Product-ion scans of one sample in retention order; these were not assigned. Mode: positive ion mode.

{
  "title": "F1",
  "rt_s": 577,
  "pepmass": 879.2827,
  "mz_values": [172.114, 173.118, 174.112, 286.035, 466.525, 471.104, 472.107, 473.101, 474.100, 475.099],
  "intensity_values": [18, 5, 5, 9, 6, 100, 27, 63, 14, 8]
}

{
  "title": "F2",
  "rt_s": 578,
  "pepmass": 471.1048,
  "mz_values": [116.053, 172.115, 173.118, 247.937, 268.030, 286.038, 436.351, 466.193, 467.549, 471.104],
  "intensity_values": [34, 21, 7, 7, 8, 23, 8, 7, 7, 100]
}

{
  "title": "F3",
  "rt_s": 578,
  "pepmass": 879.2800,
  "mz_values": [116.052, 158.961, 172.112, 226.954, 286.036, 471.102, 472.112, 473.100, 474.107, 475.100],
  "intensity_values": [14, 9, 8, 13, 10, 100, 38, 47, 15, 17]
}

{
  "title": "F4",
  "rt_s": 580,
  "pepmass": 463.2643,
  "mz_values": [145.024, 179.071, 215.249, 226.947, 386.223, 414.895, 419.171, 444.320, 463.262],
  "intensity_values": [27, 33, 25, 55, 24, 29, 31, 26, 100]
}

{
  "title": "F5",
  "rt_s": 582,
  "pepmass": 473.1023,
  "mz_values": [116.053, 172.113, 173.116, 200.958, 266.792, 286.037, 288.030, 471.106, 471.330, 473.100],
  "intensity_values": [17, 18, 6, 11, 8, 9, 8, 96, 24, 100]
}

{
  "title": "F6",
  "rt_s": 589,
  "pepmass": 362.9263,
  "mz_values": [158.965, 178.167, 183.083, 197.028, 206.916, 223.134, 226.951, 227.947, 320.233, 361.361],
  "intensity_values": [40, 8, 7, 8, 7, 10, 100, 10, 8, 8]
}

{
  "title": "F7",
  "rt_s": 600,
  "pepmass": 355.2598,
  "mz_values": [129.075, 191.042, 288.912, 314.306, 314.831, 314.909, 331.299, 353.191, 353.281, 355.261],
  "intensity_values": [4, 5, 4, 5, 4, 5, 11, 6, 30, 100]
}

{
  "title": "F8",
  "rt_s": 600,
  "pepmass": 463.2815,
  "mz_values": [104.965, 158.965, 162.906, 181.115, 209.017, 225.244, 226.947, 242.284, 389.206, 461.329],
  "intensity_values": [79, 81, 100, 90, 83, 92, 83, 87, 92, 79]
}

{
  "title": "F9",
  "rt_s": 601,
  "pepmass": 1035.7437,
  "mz_values": [158.960, 226.952, 262.234, 346.341, 667.067, 757.520, 758.537, 779.505, 780.507, 1035.744],
  "intensity_values": [9, 5, 6, 5, 5, 15, 13, 11, 7, 100]
}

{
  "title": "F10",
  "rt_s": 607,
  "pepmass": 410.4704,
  "mz_values": [140.143, 190.023, 296.036, 301.143, 302.141, 332.932, 349.006, 359.235, 408.286, 410.472],
  "intensity_values": [14, 18, 12, 33, 13, 13, 15, 14, 22, 100]
}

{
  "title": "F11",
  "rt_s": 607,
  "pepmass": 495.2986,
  "mz_values": [209.132, 226.947, 313.304, 361.778, 393.309, 440.415, 492.566, 493.550, 493.586, 495.299],
  "intensity_values": [6, 18, 6, 6, 7, 6, 10, 11, 6, 100]
}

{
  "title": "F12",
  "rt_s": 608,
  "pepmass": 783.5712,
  "mz_values": [226.952, 372.305, 393.298, 394.301, 395.303, 413.265, 414.270, 429.243, 510.135, 783.581],
  "intensity_values": [4, 3, 100, 23, 5, 46, 23, 2, 2, 4]
}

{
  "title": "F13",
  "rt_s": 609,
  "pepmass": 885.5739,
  "mz_values": [226.950, 302.145, 413.265, 414.268, 415.274, 495.299, 495.574, 496.301, 497.308, 885.579],
  "intensity_values": [6, 3, 43, 11, 3, 100, 3, 45, 10, 13]
}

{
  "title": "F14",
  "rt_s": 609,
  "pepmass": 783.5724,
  "mz_values": [239.939, 301.141, 362.926, 393.296, 394.297, 395.306, 413.267, 414.273, 415.276, 430.906],
  "intensity_values": [7, 13, 8, 100, 30, 12, 79, 19, 7, 6]
}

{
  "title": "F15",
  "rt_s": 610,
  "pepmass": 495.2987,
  "mz_values": [210.117, 226.953, 285.062, 288.925, 362.922, 414.269, 415.263, 430.910, 474.802, 495.301],
  "intensity_values": [1, 16, 2, 2, 3, 1, 1, 2, 2, 100]
}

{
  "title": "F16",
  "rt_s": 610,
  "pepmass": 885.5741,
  "mz_values": [158.962, 226.948, 410.463, 413.266, 414.272, 495.298, 496.301, 497.307, 537.320, 885.583],
  "intensity_values": [7, 7, 7, 33, 12, 100, 22, 7, 6, 10]
}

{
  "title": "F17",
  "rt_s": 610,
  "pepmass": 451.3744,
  "mz_values": [158.965, 301.144, 369.243, 412.357, 413.211, 413.265, 414.266, 449.194, 449.299, 451.374],
  "intensity_values": [4, 5, 5, 4, 4, 100, 8, 5, 6, 68]
}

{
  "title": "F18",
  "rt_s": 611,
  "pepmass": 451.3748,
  "mz_values": [97.112, 207.133, 308.175, 337.220, 359.250, 413.264, 414.272, 449.302, 449.732, 451.375],
  "intensity_values": [3, 2, 3, 3, 3, 43, 9, 3, 2, 100]
}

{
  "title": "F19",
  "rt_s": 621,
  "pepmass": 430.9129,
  "mz_values": [109.104, 158.966, 184.886, 226.951, 228.957, 252.867, 299.202, 320.867, 362.922, 429.315],
  "intensity_values": [6, 8, 6, 100, 9, 8, 8, 9, 13, 7]
}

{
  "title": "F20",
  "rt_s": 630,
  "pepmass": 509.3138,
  "mz_values": [240.881, 288.918, 306.893, 376.770, 388.791, 442.306, 492.556, 506.542, 506.833, 509.316],
  "intensity_values": [3, 5, 3, 3, 3, 3, 4, 3, 3, 100]
}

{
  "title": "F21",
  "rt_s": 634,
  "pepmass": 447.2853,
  "mz_values": [158.963, 178.992, 188.985, 240.103, 242.925, 259.024, 400.820, 444.306, 445.274, 447.287],
  "intensity_values": [8, 10, 9, 13, 14, 14, 13, 8, 16, 100]
}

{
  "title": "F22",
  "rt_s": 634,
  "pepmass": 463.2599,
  "mz_values": [122.053, 158.965, 214.260, 223.914, 226.950, 362.339, 365.714, 430.915, 460.496, 463.262],
  "intensity_values": [33, 48, 38, 40, 84, 42, 32, 28, 29, 100]
}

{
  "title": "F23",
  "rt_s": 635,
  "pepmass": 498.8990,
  "mz_values": [123.942, 158.962, 226.951, 294.939, 320.867, 362.930, 363.925, 364.936, 431.274, 455.343],
  "intensity_values": [10, 19, 100, 11, 11, 18, 8, 8, 10, 9]
}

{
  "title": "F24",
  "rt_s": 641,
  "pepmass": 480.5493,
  "mz_values": [172.120, 226.954, 242.288, 318.874, 439.131, 440.136, 441.300, 442.296, 478.448, 480.550],
  "intensity_values": [6, 12, 6, 6, 10, 12, 50, 7, 6, 100]
}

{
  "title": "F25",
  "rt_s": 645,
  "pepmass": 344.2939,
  "mz_values": [141.979, 230.151, 256.108, 276.948, 328.265, 329.267, 330.287, 344.295],
  "intensity_values": [8, 7, 9, 7, 21, 14, 8, 100]
}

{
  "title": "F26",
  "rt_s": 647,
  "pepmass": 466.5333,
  "mz_values": [132.991, 158.968, 184.893, 205.202, 265.966, 271.324, 300.858, 450.265, 456.831, 466.535],
  "intensity_values": [6, 9, 7, 7, 9, 12, 6, 6, 6, 100]
}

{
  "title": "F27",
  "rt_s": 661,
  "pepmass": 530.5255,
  "mz_values": [158.963, 159.973, 226.952, 261.158, 294.945, 330.771, 362.922, 460.316, 473.467, 530.524],
  "intensity_values": [7, 9, 33, 6, 7, 6, 11, 7, 7, 100]
}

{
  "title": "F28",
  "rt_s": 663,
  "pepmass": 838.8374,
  "mz_values": [158.963, 226.951, 362.927, 430.913, 498.901, 566.887, 634.880, 702.863, 703.871, 770.849],
  "intensity_values": [19, 100, 21, 40, 28, 47, 40, 37, 26, 19]
}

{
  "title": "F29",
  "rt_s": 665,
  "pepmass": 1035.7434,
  "mz_values": [226.954, 530.520, 757.524, 758.344, 758.526, 780.512, 919.172, 981.555, 1032.657, 1035.743],
  "intensity_values": [6, 7, 5, 4, 10, 7, 5, 5, 5, 100]
}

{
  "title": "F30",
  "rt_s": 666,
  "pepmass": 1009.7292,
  "mz_values": [226.949, 311.262, 362.922, 634.870, 702.862, 733.527, 734.526, 838.819, 872.852, 1009.732],
  "intensity_values": [21, 6, 5, 10, 7, 13, 11, 5, 6, 100]
}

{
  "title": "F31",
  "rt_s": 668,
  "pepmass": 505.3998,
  "mz_values": [107.969, 184.890, 226.946, 256.268, 257.269, 369.197, 441.292, 460.241, 503.810, 505.403],
  "intensity_values": [28, 50, 31, 44, 27, 28, 32, 26, 25, 100]
}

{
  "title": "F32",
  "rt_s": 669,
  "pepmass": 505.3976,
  "mz_values": [175.966, 184.891, 226.949, 253.864, 256.265, 268.296, 365.143, 463.130, 502.345, 503.319],
  "intensity_values": [66, 60, 100, 42, 63, 40, 51, 64, 40, 49]
}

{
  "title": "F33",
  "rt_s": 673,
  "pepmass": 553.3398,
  "mz_values": [226.952, 254.291, 441.212, 442.215, 497.279, 498.286, 499.288, 508.548, 509.548, 551.630],
  "intensity_values": [4, 4, 12, 4, 100, 32, 8, 8, 3, 4]
}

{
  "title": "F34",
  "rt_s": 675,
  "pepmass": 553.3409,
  "mz_values": [282.317, 441.220, 497.279, 498.283, 499.282, 508.546, 509.549, 515.294, 551.631, 553.345],
  "intensity_values": [9, 22, 100, 42, 9, 26, 11, 8, 10, 11]
}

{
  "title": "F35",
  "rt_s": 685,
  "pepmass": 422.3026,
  "mz_values": [288.920, 312.234, 322.974, 348.230, 352.215, 366.244, 367.241, 404.301, 405.294, 422.305],
  "intensity_values": [6, 6, 6, 12, 6, 16, 9, 7, 6, 100]
}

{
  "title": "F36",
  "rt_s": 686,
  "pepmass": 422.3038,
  "mz_values": [216.930, 226.951, 323.221, 348.231, 366.244, 367.247, 379.282, 404.296, 405.299, 422.306],
  "intensity_values": [4, 6, 5, 7, 10, 5, 3, 4, 4, 100]
}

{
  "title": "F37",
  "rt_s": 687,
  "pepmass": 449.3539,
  "mz_values": [149.025, 158.967, 187.151, 214.257, 242.927, 243.942, 256.321, 260.031, 311.935, 449.358],
  "intensity_values": [9, 10, 8, 7, 8, 7, 8, 8, 7, 100]
}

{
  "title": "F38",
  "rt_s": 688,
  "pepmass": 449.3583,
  "mz_values": [158.962, 188.982, 214.263, 242.930, 243.941, 259.023, 337.233, 419.831, 447.274, 449.360],
  "intensity_values": [5, 2, 2, 3, 3, 3, 3, 3, 4, 100]
}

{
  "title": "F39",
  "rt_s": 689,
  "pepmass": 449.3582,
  "mz_values": [184.889, 193.122, 214.251, 243.932, 289.900, 369.303, 381.287, 446.399, 447.275, 449.356],
  "intensity_values": [6, 6, 6, 9, 6, 7, 6, 7, 6, 100]
}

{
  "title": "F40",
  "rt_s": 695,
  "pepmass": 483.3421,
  "mz_values": [172.109, 313.113, 335.821, 441.298, 480.307, 480.499, 480.550, 481.301, 481.550, 483.344],
  "intensity_values": [14, 12, 10, 11, 12, 14, 100, 12, 61, 77]
}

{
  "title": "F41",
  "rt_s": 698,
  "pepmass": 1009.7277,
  "mz_values": [226.952, 313.274, 362.924, 430.920, 702.861, 733.525, 734.521, 754.484, 1007.563, 1009.730],
  "intensity_values": [18, 4, 6, 4, 10, 11, 3, 4, 5, 100]
}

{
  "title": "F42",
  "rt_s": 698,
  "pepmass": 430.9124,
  "mz_values": [149.097, 158.964, 165.092, 191.114, 205.118, 226.952, 227.953, 289.214, 359.291, 429.370],
  "intensity_values": [12, 18, 34, 9, 12, 100, 22, 10, 11, 71]
}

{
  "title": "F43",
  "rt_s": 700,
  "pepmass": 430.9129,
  "mz_values": [149.096, 158.964, 165.090, 226.952, 227.954, 234.161, 362.922, 428.309, 429.241, 429.373],
  "intensity_values": [6, 9, 13, 100, 5, 4, 6, 3, 3, 37]
}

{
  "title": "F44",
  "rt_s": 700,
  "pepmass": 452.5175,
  "mz_values": [187.037, 187.061, 189.092, 226.947, 247.096, 252.879, 351.212, 430.911, 449.261, 452.516],
  "intensity_values": [15, 8, 6, 6, 7, 6, 8, 7, 5, 100]
}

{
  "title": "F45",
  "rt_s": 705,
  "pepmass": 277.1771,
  "mz_values": [135.055, 177.172, 179.964, 235.105, 239.154, 249.060, 254.066, 275.121, 275.159, 277.178],
  "intensity_values": [7, 8, 10, 8, 7, 7, 9, 8, 8, 100]
}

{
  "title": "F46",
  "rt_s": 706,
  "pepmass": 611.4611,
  "mz_values": [226.946, 247.170, 275.164, 276.166, 336.928, 345.237, 346.244, 367.230, 565.446, 593.385],
  "intensity_values": [19, 9, 100, 33, 9, 11, 16, 10, 10, 9]
}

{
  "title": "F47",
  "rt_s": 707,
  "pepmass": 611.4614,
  "mz_values": [247.166, 275.162, 276.164, 282.311, 345.244, 346.245, 521.583, 608.684, 609.702, 611.460],
  "intensity_values": [11, 100, 15, 10, 7, 11, 7, 7, 7, 9]
}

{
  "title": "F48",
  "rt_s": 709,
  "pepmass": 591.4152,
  "mz_values": [162.945, 226.956, 429.318, 430.907, 456.835, 486.340, 497.271, 500.366, 589.398, 591.418],
  "intensity_values": [10, 8, 9, 9, 16, 9, 11, 8, 18, 100]
}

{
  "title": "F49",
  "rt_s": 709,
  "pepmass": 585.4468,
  "mz_values": [234.160, 273.145, 275.161, 276.169, 315.194, 316.196, 319.251, 362.933, 539.453, 585.447],
  "intensity_values": [16, 15, 100, 13, 54, 30, 15, 15, 12, 21]
}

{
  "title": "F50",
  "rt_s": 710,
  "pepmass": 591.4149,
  "mz_values": [184.893, 226.954, 275.157, 313.275, 354.899, 588.406, 589.344, 589.397, 589.485, 591.417],
  "intensity_values": [5, 5, 4, 4, 4, 5, 3, 15, 4, 100]
}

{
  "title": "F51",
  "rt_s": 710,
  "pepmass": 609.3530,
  "mz_values": [175.107, 184.890, 226.943, 275.162, 282.314, 346.250, 520.580, 607.376, 607.416, 609.356],
  "intensity_values": [12, 15, 10, 13, 8, 16, 9, 11, 10, 100]
}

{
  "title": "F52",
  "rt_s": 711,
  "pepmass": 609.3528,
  "mz_values": [226.952, 275.161, 294.938, 336.928, 346.246, 347.252, 378.244, 405.201, 442.878, 609.354],
  "intensity_values": [11, 9, 4, 5, 8, 4, 6, 4, 4, 100]
}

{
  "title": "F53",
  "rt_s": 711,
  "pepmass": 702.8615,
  "mz_values": [118.123, 158.964, 226.951, 362.927, 430.913, 431.928, 498.905, 566.883, 699.411, 700.423],
  "intensity_values": [14, 100, 72, 44, 80, 18, 28, 28, 43, 38]
}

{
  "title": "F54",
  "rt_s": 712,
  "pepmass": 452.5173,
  "mz_values": [121.969, 242.288, 282.316, 315.188, 383.841, 408.024, 414.263, 421.672, 450.361, 452.519],
  "intensity_values": [10, 10, 7, 10, 8, 8, 7, 9, 9, 100]
}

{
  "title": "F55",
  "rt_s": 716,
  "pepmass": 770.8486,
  "mz_values": [95.087, 158.963, 226.951, 294.936, 362.925, 430.911, 498.904, 566.889, 634.870, 702.866],
  "intensity_values": [11, 35, 100, 24, 23, 52, 49, 32, 21, 16]
}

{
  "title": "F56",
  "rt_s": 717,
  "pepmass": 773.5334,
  "mz_values": [158.963, 226.951, 227.959, 362.923, 430.915, 498.900, 549.274, 566.888, 747.566, 773.535],
  "intensity_values": [41, 67, 13, 21, 33, 30, 9, 31, 9, 100]
}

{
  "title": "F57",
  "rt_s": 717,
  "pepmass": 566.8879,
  "mz_values": [155.084, 158.964, 203.176, 226.950, 227.958, 294.941, 362.927, 422.506, 430.916, 497.288],
  "intensity_values": [9, 61, 9, 100, 8, 29, 39, 8, 71, 8]
}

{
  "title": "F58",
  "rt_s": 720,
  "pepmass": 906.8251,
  "mz_values": [226.951, 362.928, 363.932, 430.914, 498.903, 566.870, 634.881, 702.855, 770.849, 838.842],
  "intensity_values": [100, 20, 13, 35, 19, 14, 25, 22, 27, 14]
}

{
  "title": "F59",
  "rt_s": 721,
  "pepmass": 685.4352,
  "mz_values": [685.438],
  "intensity_values": [100]
}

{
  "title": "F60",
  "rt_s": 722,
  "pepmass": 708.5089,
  "mz_values": [439.201, 495.265, 496.270, 551.325, 552.331, 607.393, 663.453, 664.456, 665.462, 708.509],
  "intensity_values": [34, 100, 34, 74, 25, 22, 81, 29, 15, 90]
}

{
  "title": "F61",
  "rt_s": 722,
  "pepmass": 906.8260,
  "mz_values": [158.962, 226.951, 227.953, 362.929, 430.912, 498.903, 566.880, 634.874, 702.865, 771.851],
  "intensity_values": [17, 100, 24, 41, 26, 31, 20, 23, 32, 16]
}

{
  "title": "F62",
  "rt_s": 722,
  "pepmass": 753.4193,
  "mz_values": [90.979, 226.951, 566.881, 685.435, 686.441, 687.437, 688.440, 711.393, 749.498, 753.418],
  "intensity_values": [7, 7, 9, 100, 43, 15, 6, 10, 9, 7]
}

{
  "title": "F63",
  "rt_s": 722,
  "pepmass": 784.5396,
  "mz_values": [118.123, 122.096, 123.094, 124.088, 226.951, 685.437, 686.439, 687.446, 702.845, 782.689],
  "intensity_values": [22, 100, 34, 21, 21, 45, 33, 18, 11, 11]
}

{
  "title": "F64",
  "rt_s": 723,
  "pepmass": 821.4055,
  "mz_values": [145.081, 157.141, 158.963, 163.129, 226.950, 685.433, 686.435, 687.439, 753.416, 819.573],
  "intensity_values": [11, 10, 17, 10, 32, 100, 61, 27, 13, 21]
}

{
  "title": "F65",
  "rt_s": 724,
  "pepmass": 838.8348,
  "mz_values": [158.963, 175.124, 226.951, 430.914, 498.902, 566.896, 634.877, 702.863, 770.853, 835.755],
  "intensity_values": [12, 11, 100, 16, 13, 30, 17, 38, 12, 9]
}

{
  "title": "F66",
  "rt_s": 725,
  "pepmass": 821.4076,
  "mz_values": [158.963, 161.107, 226.949, 414.871, 430.908, 685.434, 686.437, 687.445, 711.408, 819.594],
  "intensity_values": [22, 34, 23, 11, 16, 100, 56, 11, 11, 14]
}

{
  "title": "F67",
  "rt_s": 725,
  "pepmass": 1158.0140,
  "mz_values": [226.950, 362.927, 493.385, 494.387, 494.563, 495.567, 496.575, 686.433, 1009.718, 1158.016],
  "intensity_values": [31, 12, 50, 12, 100, 32, 12, 12, 9, 10]
}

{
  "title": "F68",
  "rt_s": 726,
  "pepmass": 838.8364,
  "mz_values": [158.964, 175.123, 176.143, 226.952, 362.923, 363.930, 430.920, 566.889, 634.877, 702.863],
  "intensity_values": [19, 12, 14, 100, 33, 12, 28, 29, 35, 37]
}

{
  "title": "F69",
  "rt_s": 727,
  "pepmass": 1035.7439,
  "mz_values": [226.948, 375.184, 430.913, 488.859, 757.518, 758.517, 759.527, 779.503, 780.512, 1035.744],
  "intensity_values": [7, 2, 3, 3, 8, 4, 3, 3, 2, 100]
}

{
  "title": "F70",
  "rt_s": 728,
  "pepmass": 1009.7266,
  "mz_values": [158.962, 226.953, 265.158, 313.276, 362.925, 733.512, 734.526, 735.528, 1007.576, 1009.727],
  "intensity_values": [27, 36, 21, 21, 37, 29, 27, 26, 21, 100]
}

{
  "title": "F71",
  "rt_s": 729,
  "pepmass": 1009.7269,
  "mz_values": [226.953, 239.236, 362.920, 685.433, 702.864, 731.471, 734.529, 735.558, 753.501, 1009.733],
  "intensity_values": [22, 10, 20, 10, 15, 10, 12, 21, 13, 100]
}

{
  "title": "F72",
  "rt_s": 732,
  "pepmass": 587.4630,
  "mz_values": [235.131, 247.170, 249.151, 275.163, 276.166, 277.174, 346.248, 347.252, 379.241, 587.465],
  "intensity_values": [5, 7, 5, 100, 16, 4, 24, 9, 5, 10]
}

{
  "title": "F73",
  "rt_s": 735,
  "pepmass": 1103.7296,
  "mz_values": [226.950, 362.919, 397.229, 559.511, 757.520, 1035.747, 1036.752, 1037.757, 1038.765, 1057.728],
  "intensity_values": [20, 14, 7, 9, 13, 100, 73, 55, 14, 7]
}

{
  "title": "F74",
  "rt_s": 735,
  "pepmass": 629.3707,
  "mz_values": [158.961, 195.141, 223.125, 249.154, 252.885, 291.162, 362.924, 416.888, 490.926, 629.372],
  "intensity_values": [9, 11, 9, 10, 13, 9, 11, 10, 12, 100]
}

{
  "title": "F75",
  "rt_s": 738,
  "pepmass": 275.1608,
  "mz_values": [160.145, 189.793, 193.098, 236.057, 254.060, 257.822, 273.110, 273.148, 273.294, 275.160],
  "intensity_values": [35, 61, 31, 40, 29, 30, 30, 47, 56, 100]
}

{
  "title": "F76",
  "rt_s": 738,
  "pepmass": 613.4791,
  "mz_values": [219.099, 226.949, 247.164, 275.161, 276.165, 303.197, 346.247, 568.475, 569.387, 611.415],
  "intensity_values": [13, 8, 11, 100, 10, 11, 28, 11, 8, 9]
}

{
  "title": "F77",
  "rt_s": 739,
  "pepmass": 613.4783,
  "mz_values": [275.162, 276.166, 277.168, 346.248, 347.253, 361.236, 379.240, 567.474, 568.476, 613.479],
  "intensity_values": [100, 13, 4, 17, 5, 3, 2, 5, 3, 7]
}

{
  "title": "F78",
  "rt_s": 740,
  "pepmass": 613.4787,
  "mz_values": [233.151, 247.167, 275.163, 276.166, 277.165, 346.248, 347.254, 378.239, 567.474, 613.481],
  "intensity_values": [2, 4, 100, 20, 2, 18, 6, 2, 4, 9]
}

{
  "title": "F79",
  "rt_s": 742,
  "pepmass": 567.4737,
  "mz_values": [158.964, 226.952, 282.327, 294.939, 362.926, 363.927, 430.913, 498.899, 564.639, 567.478],
  "intensity_values": [30, 100, 16, 34, 83, 17, 75, 24, 15, 51]
}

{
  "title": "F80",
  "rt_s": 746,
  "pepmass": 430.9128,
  "mz_values": [158.964, 165.088, 205.120, 226.951, 227.954, 262.194, 275.178, 362.926, 365.124, 429.370],
  "intensity_values": [13, 4, 4, 100, 5, 4, 4, 4, 4, 12]
}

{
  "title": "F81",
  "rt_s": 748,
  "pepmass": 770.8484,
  "mz_values": [158.963, 223.101, 226.951, 227.959, 362.928, 430.909, 498.897, 566.890, 634.876, 702.863],
  "intensity_values": [19, 10, 100, 12, 23, 42, 56, 37, 19, 13]
}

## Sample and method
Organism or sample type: Cyanobacteria
Acquired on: maXis
Preparation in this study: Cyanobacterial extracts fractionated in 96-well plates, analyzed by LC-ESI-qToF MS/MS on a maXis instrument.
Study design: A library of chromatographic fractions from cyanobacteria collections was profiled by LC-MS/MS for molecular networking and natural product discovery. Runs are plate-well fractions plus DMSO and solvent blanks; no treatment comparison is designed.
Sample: method: LC-ESI-qToF MS/MS, maXis
Project: Cyanobacteria
Repository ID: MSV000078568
